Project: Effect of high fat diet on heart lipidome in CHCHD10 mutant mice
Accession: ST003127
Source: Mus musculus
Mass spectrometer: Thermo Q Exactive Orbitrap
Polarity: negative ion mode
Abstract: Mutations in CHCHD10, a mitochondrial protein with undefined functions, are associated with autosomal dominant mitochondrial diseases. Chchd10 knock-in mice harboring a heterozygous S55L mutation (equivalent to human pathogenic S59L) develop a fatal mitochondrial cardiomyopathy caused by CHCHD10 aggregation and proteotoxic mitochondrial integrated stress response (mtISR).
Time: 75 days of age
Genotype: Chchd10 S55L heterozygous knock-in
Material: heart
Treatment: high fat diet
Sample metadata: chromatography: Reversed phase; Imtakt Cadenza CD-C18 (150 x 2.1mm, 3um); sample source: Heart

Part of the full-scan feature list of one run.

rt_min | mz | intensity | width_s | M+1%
20.12 | 377.273 | 4.9e4 | 21 | -
20.14 | 1512.100 | 5.0e5 | 9 | 95
20.14 | 1532.162 | 4.4e5 | 12 | 96
20.14 | 828.519 | 3.4e5 | 12 | -
20.14 | 842.533 | 2.7e5 | 14 | 49
20.14 | 931.492 | 1.7e5 | 12 | 55
20.14 | 1539.119 | 1.1e5 | 12 | -
20.14 | 896.503 | 8.7e4 | 12 | -
20.14 | 948.520 | 8.6e4 | 16 | -
20.14 | 1472.105 | 8.1e4 | 10 | 86
20.14 | 844.480 | 7.8e4 | 6 | -
20.14 | 1580.080 | 6.5e4 | 7 | -
20.16 | 1161.737 | 3.7e5 | 19 | 76
20.16 | 1498.119 | 1.8e5 | 9 | 77
20.16 | 1191.763 | 1.7e5 | 22 | -
20.16 | 745.087 | 1.0e5 | 10 | -
20.16 | 1008.724 | 8.7e4 | 10 | 77
20.16 | 890.487 | 8.4e4 | 9 | 69
20.16 | 889.482 | 8.1e4 | 12 | -
20.16 | 1575.240 | 7.1e4 | 6 | 110
20.16 | 281.248 | 5.6e4 | 14 | -
20.18 | 874.512 | 2.6e5 | 12 | -
20.18 | 908.638 | 2.4e5 | 12 | 67
20.18 | 1540.131 | 2.4e5 | 10 | 86
20.18 | 1178.781 | 1.5e5 | 8 | 65
20.18 | 892.640 | 1.4e5 | 10 | 63
20.18 | 976.698 | 1.3e5 | 9 | 49
20.18 | 804.517 | 9.6e4 | 12 | -
20.18 | 688.529 | 8.1e4 | 8 | -
20.18 | 741.596 | 7.7e4 | 8 | -
20.18 | 942.503 | 6.7e4 | 12 | -
20.20 | 880.530 | 4.8e5 | 13 | 53
20.20 | 868.645 | 3.8e5 | 10 | 53
20.20 | 820.549 | 1.4e5 | 12 | 45
20.20 | 760.568 | 1.4e5 | 8 | 57
20.20 | 1538.114 | 1.3e5 | 14 | -
20.20 | 897.516 | 1.2e5 | 14 | -
20.20 | 892.485 | 1.0e5 | 10 | -
20.20 | 879.549 | 5.6e4 | 7 | -
20.20 | 1505.199 | 5.5e4 | 6 | -
20.20 | 681.532 | 5.4e4 | 26 | -
20.20 | 632.939 | 5.2e4 | 29 | -
20.22 | 714.546 | 4.7e5 | 9 | 50
20.22 | 1516.130 | 2.0e5 | 10 | 83
20.22 | 1163.741 | 1.1e5 | 15 | 36
20.22 | 949.526 | 6.8e4 | 14 | -
20.22 | 892.683 | 6.5e4 | 6 | -
20.22 | 1567.158 | 5.5e4 | 8 | -
20.22 | 870.499 | 5.1e4 | 10 | -
20.24 | 1586.953 | 3.9e5 | 10 | 82
20.24 | 1369.859 | 1.7e5 | 9 | 74
20.24 | 943.673 | 1.1e5 | 10 | 61
20.24 | 1546.188 | 6.3e4 | 6 | 141
20.25 | 910.656 | 3.6e5 | 12 | -
20.25 | 698.551 | 3.2e5 | 10 | 48
20.25 | 1152.764 | 2.7e5 | 10 | 68
20.25 | 866.629 | 8.8e4 | 9 | 61
20.25 | 952.629 | 7.7e4 | 8 | -
20.25 | 1500.191 | 7.5e4 | 5 | 78
20.25 | 864.568 | 7.4e4 | 9 | -
20.25 | 890.641 | 6.0e4 | 8 | -
20.27 | 857.676 | 5.0e5 | 11 | 43
20.27 | 914.612 | 2.8e5 | 9 | 53
20.27 | 863.612 | 1.6e5 | 11 | 64
20.27 | 820.616 | 1.4e5 | 7 | 60
20.27 | 838.632 | 1.3e5 | 11 | 61
20.27 | 833.572 | 1.1e5 | 12 | -
20.27 | 836.592 | 8.5e4 | 8 | 78
20.27 | 917.659 | 7.8e4 | 9 | -
20.27 | 1002.712 | 5.8e4 | 14 | -
20.27 | 822.635 | 5.4e4 | 10 | -
20.29 | 838.560 | 6.6e5 | 15 | -
20.29 | 816.613 | 4.9e5 | 13 | -
20.29 | 868.609 | 2.2e5 | 12 | 62
20.29 | 757.619 | 2.0e5 | 9 | 59
20.29 | 906.548 | 1.1e5 | 13 | -
20.29 | 1517.208 | 7.1e4 | 6 | 124
20.29 | 603.893 | 6.9e4 | 9 | -
20.29 | 854.533 | 6.8e4 | 12 | -
20.29 | 689.571 | 5.1e4 | 6 | -
20.31 | 852.656 | 1.9e5 | 9 | 62
20.31 | 835.639 | 1.8e5 | 7 | -
20.31 | 855.548 | 1.7e5 | 13 | 35
20.31 | 633.886 | 1.4e5 | 15 | -
20.31 | 869.681 | 1.3e5 | 11 | 57
20.31 | 635.883 | 1.3e5 | 14 | 58
20.31 | 312.172 | 1.3e5 | 34 | -
20.31 | 265.148 | 1.2e5 | 16 | -
20.31 | 736.568 | 9.7e4 | 7 | 45
20.31 | 1277.721 | 9.7e4 | 11 | 61
20.31 | 896.579 | 7.9e4 | 8 | 64
20.31 | 851.605 | 6.9e4 | 7 | -
20.31 | 979.694 | 6.7e4 | 6 | 105
20.33 | 231.932 | 3.7e5 | 36 | -
20.33 | 807.616 | 2.3e5 | 7 | 50
20.33 | 755.581 | 2.2e5 | 11 | 26
20.33 | 953.622 | 1.4e5 | 13 | 63
20.33 | 902.622 | 1.0e5 | 11 | 51
20.33 | 1543.223 | 8.2e4 | 15 | 110
20.33 | 1225.708 | 7.7e4 | 6 | 56
20.33 | 933.542 | 6.1e4 | 8 | -
20.33 | 248.922 | 4.9e4 | 21 | -
20.35 | 839.562 | 3.4e5 | 16 | -
20.35 | 602.892 | 1.4e5 | 23 | -
20.35 | 632.886 | 1.1e5 | 24 | -
20.35 | 601.896 | 6.9e4 | 17 | -
20.35 | 600.897 | 6.2e4 | 22 | -
20.35 | 907.550 | 5.3e4 | 8 | -
20.35 | 940.626 | 5.2e4 | 9 | -
20.37 | 872.641 | 4.0e5 | 14 | 57
20.37 | 808.587 | 3.4e5 | 11 | 49
20.37 | 894.662 | 1.4e5 | 14 | 59
20.37 | 1550.146 | 1.4e5 | 7 | 63
20.37 | 766.574 | 9.6e4 | 14 | -
20.37 | 1590.186 | 9.4e4 | 6 | 54
20.37 | 836.640 | 7.9e4 | 9 | -
20.37 | 1548.132 | 7.9e4 | 12 | 64
20.37 | 1576.230 | 7.6e4 | 6 | -
20.37 | 716.557 | 7.0e4 | 16 | -
20.37 | 909.541 | 6.6e4 | 15 | -
20.37 | 570.903 | 5.3e4 | 8 | -
20.37 | 604.890 | 5.0e4 | 16 | -
20.39 | 1551.224 | 1.3e5 | 8 | 91
20.39 | 932.538 | 1.0e5 | 13 | -
20.39 | 1572.132 | 7.6e4 | 9 | 85
20.39 | 990.511 | 5.4e4 | 6 | -
20.39 | 960.670 | 5.3e4 | 6 | -
20.41 | 1558.158 | 3.3e5 | 8 | 101
20.41 | 826.642 | 3.1e5 | 13 | 44
20.41 | 740.561 | 2.6e5 | 10 | 47
20.41 | 1235.748 | 1.9e5 | 22 | 81
20.41 | 1577.238 | 1.8e5 | 9 | 93
20.41 | 783.637 | 1.4e5 | 9 | 46
20.41 | 842.631 | 9.3e4 | 19 | -
20.41 | 965.660 | 8.6e4 | 7 | 68
20.41 | 965.511 | 8.5e4 | 10 | 79
20.41 | 976.522 | 5.7e4 | 12 | -
20.41 | 900.553 | 5.4e4 | 8 | -
20.43 | 911.650 | 5.8e5 | 14 | 50
20.43 | 1582.157 | 3.4e5 | 8 | 84
20.43 | 914.552 | 3.3e5 | 14 | 53
20.43 | 887.555 | 3.0e5 | 13 | 52
20.43 | 841.573 | 2.8e5 | 13 | -
20.43 | 862.539 | 1.9e5 | 8 | -
20.43 | 938.551 | 1.8e5 | 12 | 62
20.43 | 908.533 | 1.4e5 | 12 | -
20.43 | 979.636 | 1.1e5 | 16 | -
20.43 | 1566.182 | 1.1e5 | 12 | 126
20.43 | 1580.138 | 9.9e4 | 8 | 106
20.43 | 1547.122 | 7.7e4 | 9 | -
20.43 | 876.551 | 7.6e4 | 10 | 46
20.43 | 1556.144 | 5.9e4 | 12 | -
20.43 | 892.562 | 4.9e4 | 20 | 79
20.45 | 863.554 | 5.6e5 | 13 | 45
20.45 | 249.978 | 1.9e5 | 161 | -
20.45 | 1239.783 | 1.2e5 | 15 | 58
20.45 | 931.542 | 1.2e5 | 13 | -
20.45 | 860.599 | 9.7e4 | 9 | 49
20.45 | 235.926 | 9.1e4 | 37 | -
20.45 | 874.644 | 6.2e4 | 15 | -
20.45 | 904.524 | 6.0e4 | 14 | -
20.45 | 242.176 | 5.1e4 | 37 | -
20.47 | 746.515 | 1.4e5 | 15 | -
20.47 | 747.519 | 1.1e5 | 7 | -
20.47 | 982.540 | 9.2e4 | 15 | 65
20.47 | 772.532 | 7.3e4 | 14 | -
20.47 | 740.526 | 5.7e4 | 24 | -
20.47 | 955.542 | 5.6e4 | 9 | -
20.47 | 810.598 | 5.3e4 | 13 | -
20.49 | 1344.119 | 2.7e5 | 7 | 88
20.49 | 930.527 | 6.1e4 | 10 | -
20.51 | 818.629 | 5.0e5 | 7 | 68
20.51 | 868.645 | 3.3e5 | 10 | -
20.51 | 689.402 | 1.3e5 | 10 | 56
20.51 | 876.716 | 1.3e5 | 8 | 74
20.51 | 890.729 | 1.1e5 | 10 | 46
20.51 | 736.567 | 8.4e4 | 9 | -
20.51 | 1368.118 | 7.6e4 | 8 | 131
20.51 | 980.641 | 5.7e4 | 16 | -
20.51 | 999.528 | 5.5e4 | 6 | -
20.51 | 895.628 | 5.4e4 | 14 | -
20.51 | 862.698 | 5.3e4 | 7 | -
20.53 | 724.520 | 3.1e5 | 9 | 50
20.53 | 709.459 | 1.7e5 | 9 | 44
20.53 | 699.431 | 9.4e4 | 8 | -
20.53 | 725.380 | 7.7e4 | 8 | -
20.53 | 858.720 | 7.4e4 | 9 | -
20.53 | 904.745 | 7.4e4 | 8 | 68
20.53 | 727.376 | 5.9e4 | 6 | -
20.53 | 393.172 | 5.7e4 | 15 | -
20.55 | 751.622 | 1.5e5 | 10 | 69
20.55 | 595.543 | 1.4e5 | 9 | 40
20.55 | 934.656 | 8.9e4 | 9 | -
20.57 | 1016.727 | 4.0e5 | 9 | 69
20.57 | 1201.768 | 7.9e4 | 19 | 61
20.57 | 1347.137 | 7.5e4 | 7 | -
20.57 | 707.527 | 5.5e4 | 7 | -
20.57 | 894.623 | 5.1e4 | 17 | -
20.59 | 679.564 | 3.7e5 | 15 | 44
20.59 | 872.579 | 2.9e5 | 13 | 55
20.59 | 843.590 | 1.6e5 | 8 | 38
20.59 | 712.567 | 1.5e5 | 8 | 45
20.59 | 889.572 | 1.2e5 | 13 | 73
20.59 | 790.577 | 8.6e4 | 7 | -
20.59 | 984.555 | 8.1e4 | 8 | 91
20.59 | 870.655 | 7.6e4 | 16 | -
20.59 | 827.517 | 5.9e4 | 23 | -
20.59 | 1033.718 | 5.4e4 | 7 | -
20.60 | 662.574 | 4.4e5 | 16 | 50
20.60 | 865.572 | 3.3e5 | 8 | 47
20.60 | 916.568 | 2.3e5 | 8 | 55
20.60 | 652.546 | 1.4e5 | 9 | -
20.60 | 862.555 | 1.0e5 | 12 | -
20.60 | 715.417 | 8.2e4 | 6 | 47
20.60 | 940.567 | 7.8e4 | 9 | 71
20.60 | 933.558 | 7.6e4 | 6 | -
20.60 | 379.157 | 5.1e4 | 7 | -
20.62 | 762.604 | 3.1e5 | 10 | 53
20.62 | 826.561 | 1.0e5 | 9 | -
20.62 | 1372.147 | 1.0e5 | 7 | 83
20.62 | 916.744 | 7.0e4 | 6 | -
20.62 | 902.729 | 6.6e4 | 5 | -
20.62 | 725.447 | 5.1e4 | 6 | -
20.64 | 590.551 | 4.5e5 | 9 | 41
20.64 | 1007.701 | 1.1e5 | 8 | 71
20.64 | 788.618 | 1.0e5 | 12 | 43
20.64 | 996.617 | 8.8e4 | 10 | -
20.64 | 1058.699 | 8.5e4 | 8 | -
20.64 | 732.554 | 8.4e4 | 7 | -
20.64 | 945.617 | 8.1e4 | 8 | -
20.64 | 937.673 | 5.6e4 | 9 | -
20.66 | 822.604 | 4.0e5 | 10 | 45
20.66 | 777.638 | 1.5e5 | 12 | 74
20.66 | 735.475 | 1.1e5 | 10 | 59
20.66 | 845.648 | 8.0e4 | 5 | -
20.66 | 980.682 | 6.9e4 | 12 | -
20.66 | 959.643 | 5.0e4 | 8 | -
20.66 | 884.736 | 4.9e4 | 10 | -
20.68 | 877.629 | 3.2e5 | 13 | 42
20.68 | 695.547 | 1.0e5 | 13 | 60
20.68 | 1370.132 | 1.0e5 | 16 | 87
20.68 | 1010.642 | 9.1e4 | 10 | 60
20.68 | 1451.860 | 7.0e4 | 6 | -
20.70 | 1383.874 | 5.6e5 | 9 | 83
20.70 | 993.651 | 3.9e5 | 9 | 54
20.70 | 928.627 | 3.9e5 | 13 | 62
20.70 | 941.636 | 2.1e5 | 12 | -
20.70 | 770.533 | 1.9e5 | 9 | 57
20.70 | 678.561 | 1.6e5 | 13 | -
20.70 | 909.645 | 1.2e5 | 10 | -
20.70 | 692.341 | 1.1e5 | 8 | -
20.70 | 944.706 | 1.0e5 | 9 | -
20.70 | 1320.118 | 1.0e5 | 9 | 78
20.70 | 889.673 | 1.0e5 | 7 | -
20.70 | 936.669 | 9.9e4 | 10 | -
20.70 | 864.536 | 9.5e4 | 9 | -
20.70 | 1508.144 | 8.8e4 | 9 | 92
20.70 | 999.761 | 7.6e4 | 9 | -
20.70 | 1061.640 | 7.2e4 | 10 | 73
20.70 | 787.524 | 6.6e4 | 12 | -
20.70 | 1009.623 | 6.2e4 | 8 | -
20.70 | 1166.779 | 5.4e4 | 9 | -
20.70 | 1458.126 | 5.1e4 | 6 | -
20.70 | 765.539 | 5.1e4 | 8 | -
20.72 | 705.580 | 5.7e5 | 9 | 46
20.72 | 1541.239 | 3.8e5 | 8 | 85
20.72 | 942.652 | 3.8e5 | 10 | 55
20.72 | 851.614 | 2.5e5 | 12 | 60
20.72 | 214.422 | 1.2e5 | 9 | -
20.72 | 971.652 | 7.6e4 | 7 | 78
20.72 | 1558.153 | 7.4e4 | 5 | -
20.72 | 1055.622 | 5.4e4 | 8 | -
20.74 | 872.684 | 3.3e5 | 10 | 63
20.74 | 1591.253 | 2.8e5 | 8 | 96
20.74 | 902.611 | 2.7e5 | 12 | 46
20.74 | 819.663 | 1.2e5 | 10 | 50
20.74 | 774.582 | 1.1e5 | 10 | 62
20.74 | 1002.599 | 1.0e5 | 10 | 77
20.74 | 294.179 | 9.8e4 | 25 | -
20.74 | 814.545 | 8.8e4 | 15 | -
20.74 | 970.598 | 7.4e4 | 6 | -
20.74 | 214.673 | 6.5e4 | 8 | -
20.74 | 919.600 | 5.9e4 | 5 | -
20.74 | 767.580 | 5.8e4 | 8 | -
20.74 | 1044.610 | 5.8e4 | 7 | -
20.74 | 1005.608 | 5.6e4 | 5 | -
20.76 | 1163.752 | 3.2e5 | 21 | -
20.76 | 910.655 | 2.4e5 | 12 | -
20.76 | 858.614 | 1.8e5 | 15 | 74
20.76 | 987.635 | 1.6e5 | 10 | 63
20.76 | 878.594 | 1.2e5 | 14 | -
20.76 | 998.753 | 1.2e5 | 8 | -
20.76 | 790.598 | 9.8e4 | 12 | 38
20.76 | 800.617 | 9.4e4 | 10 | -
20.76 | 747.517 | 8.0e4 | 10 | -
20.76 | 740.526 | 7.6e4 | 8 | -
20.76 | 722.515 | 6.6e4 | 9 | -
20.76 | 932.618 | 6.2e4 | 19 | -
20.76 | 1145.743 | 5.5e4 | 6 | -
20.76 | 749.533 | 5.3e4 | 7 | -
20.76 | 1489.206 | 5.2e4 | 6 | -
20.76 | 1557.229 | 5.0e4 | 10 | -
20.78 | 863.689 | 3.4e5 | 8 | 44
20.78 | 870.623 | 2.0e5 | 12 | 48
20.80 | 814.642 | 3.4e5 | 10 | 65
20.80 | 1565.236 | 3.0e5 | 7 | 71
20.80 | 1515.223 | 2.9e5 | 8 | 108
20.80 | 750.582 | 1.7e5 | 10 | 49
20.80 | 1479.956 | 6.1e4 | 25 | -
20.80 | 1583.210 | 6.1e4 | 12 | -
20.82 | 844.609 | 6.1e5 | 14 | 59
20.82 | 1164.756 | 2.1e5 | 20 | -
20.82 | 976.586 | 1.5e5 | 13 | -
20.82 | 233.155 | 1.0e5 | 73 | -
20.82 | 784.585 | 9.8e4 | 16 | 66
20.82 | 208.169 | 8.9e4 | 8 | -
20.82 | 946.643 | 8.6e4 | 6 | -
20.82 | 1531.218 | 8.0e4 | 5 | -
20.82 | 1394.047 | 6.4e4 | 5 | 105
20.84 | 883.629 | 2.3e5 | 13 | 59
20.84 | 207.918 | 1.8e5 | 10 | -
20.84 | 1018.594 | 9.1e4 | 8 | 67
20.84 | 1381.544 | 5.5e4 | 8 | 115
20.84 | 987.711 | 4.9e4 | 9 | -
20.86 | 916.638 | 5.7e5 | 15 | -
20.86 | 967.636 | 5.2e5 | 15 | 58
20.86 | 915.626 | 2.8e5 | 20 | -
20.86 | 961.619 | 2.1e5 | 13 | 49
20.86 | 1567.250 | 1.8e5 | 13 | 87
20.86 | 972.740 | 1.4e5 | 13 | 66
20.86 | 894.623 | 1.2e5 | 15 | 50
20.86 | 883.692 | 1.2e5 | 12 | 48
20.86 | 1518.239 | 8.6e4 | 9 | -
20.86 | 945.640 | 6.9e4 | 9 | -
20.88 | 1215.784 | 6.0e5 | 23 | 73
20.88 | 889.619 | 2.6e5 | 15 | 59
20.88 | 912.672 | 2.4e5 | 12 | -
20.88 | 840.657 | 1.3e5 | 9 | 55
20.88 | 977.590 | 1.1e5 | 14 | 45
20.88 | 1097.828 | 5.5e4 | 10 | -
20.88 | 1480.959 | 5.3e4 | 22 | -
20.90 | 798.561 | 1.2e5 | 20 | 42
20.90 | 870.666 | 7.9e4 | 9 | -
20.90 | 1029.605 | 7.6e4 | 14 | -
20.90 | 309.171 | 6.7e4 | 29 | -
20.91 | 807.612 | 4.3e5 | 11 | 31
20.91 | 848.581 | 1.8e5 | 12 | 60
20.91 | 983.612 | 1.1e5 | 20 | -
20.93 | 917.640 | 2.7e5 | 18 | 36
20.93 | 1035.625 | 9.7e4 | 15 | 59
20.93 | 957.605 | 7.1e4 | 14 | 57
20.93 | 843.591 | 5.1e4 | 26 | -
20.95 | 629.549 | 6.6e5 | 8 | 38
20.95 | 822.566 | 3.2e5 | 9 | 54
20.95 | 1217.790 | 1.9e5 | 23 | 26
20.95 | 984.626 | 1.8e5 | 18 | 55
20.95 | 839.557 | 1.6e5 | 11 | -
20.95 | 933.630 | 1.3e5 | 13 | 54
20.95 | 792.593 | 9.8e4 | 9 | 55
20.95 | 1165.760 | 8.9e4 | 19 | -
20.95 | 680.545 | 8.1e4 | 7 | -
20.95 | 604.526 | 6.1e4 | 7 | -
20.97 | 906.611 | 7.9e4 | 16 | 64
20.97 | 954.645 | 6.7e4 | 13 | 49
20.97 | 817.574 | 5.8e4 | 11 | 69
20.97 | 959.644 | 5.4e4 | 12 | -
20.97 | 890.551 | 5.4e4 | 7 | 62
20.99 | 1211.750 | 3.0e5 | 17 | 65
20.99 | 1031.734 | 1.8e5 | 13 | 67
20.99 | 1241.798 | 7.1e4 | 18 | 86
20.99 | 1052.614 | 5.9e4 | 13 | 57
20.99 | 1011.646 | 4.9e4 | 18 | -
21.01 | 769.624 | 2.4e5 | 11 | 51
21.01 | 674.578 | 1.2e5 | 14 | -
21.05 | 798.604 | 4.5e5 | 21 | 45
21.05 | 578.551 | 7.3e4 | 9 | 46
21.07 | 692.545 | 1.8e5 | 8 | 39
21.07 | 848.618 | 1.7e5 | 7 | 30
21.07 | 646.556 | 9.6e4 | 14 | 42
21.07 | 725.606 | 8.9e4 | 8 | 47
21.07 | 866.592 | 8.0e4 | 14 | 77
21.07 | 889.571 | 7.1e4 | 9 | -
21.07 | 737.596 | 6.4e4 | 15 | 42
21.09 | 840.576 | 4.2e5 | 9 | 64
21.09 | 673.575 | 2.5e5 | 14 | -
21.09 | 857.567 | 2.2e5 | 11 | 41
21.09 | 693.580 | 2.2e5 | 22 | 49
21.09 | 907.695 | 1.3e5 | 13 | 72
21.09 | 908.563 | 1.1e5 | 9 | 58
21.09 | 824.578 | 1.1e5 | 14 | 57
21.09 | 882.546 | 9.9e4 | 11 | 50
21.09 | 1463.960 | 9.4e4 | 22 | 89
21.09 | 830.545 | 7.9e4 | 9 | -
21.09 | 666.561 | 6.6e4 | 18 | -
21.09 | 925.553 | 5.1e4 | 8 | -
21.11 | 814.560 | 4.1e5 | 9 | 47
21.11 | 676.590 | 3.2e5 | 18 | 46
21.11 | 656.585 | 2.8e5 | 14 | 40
21.11 | 1004.727 | 2.6e5 | 9 | 68
21.11 | 743.608 | 2.3e5 | 11 | 49
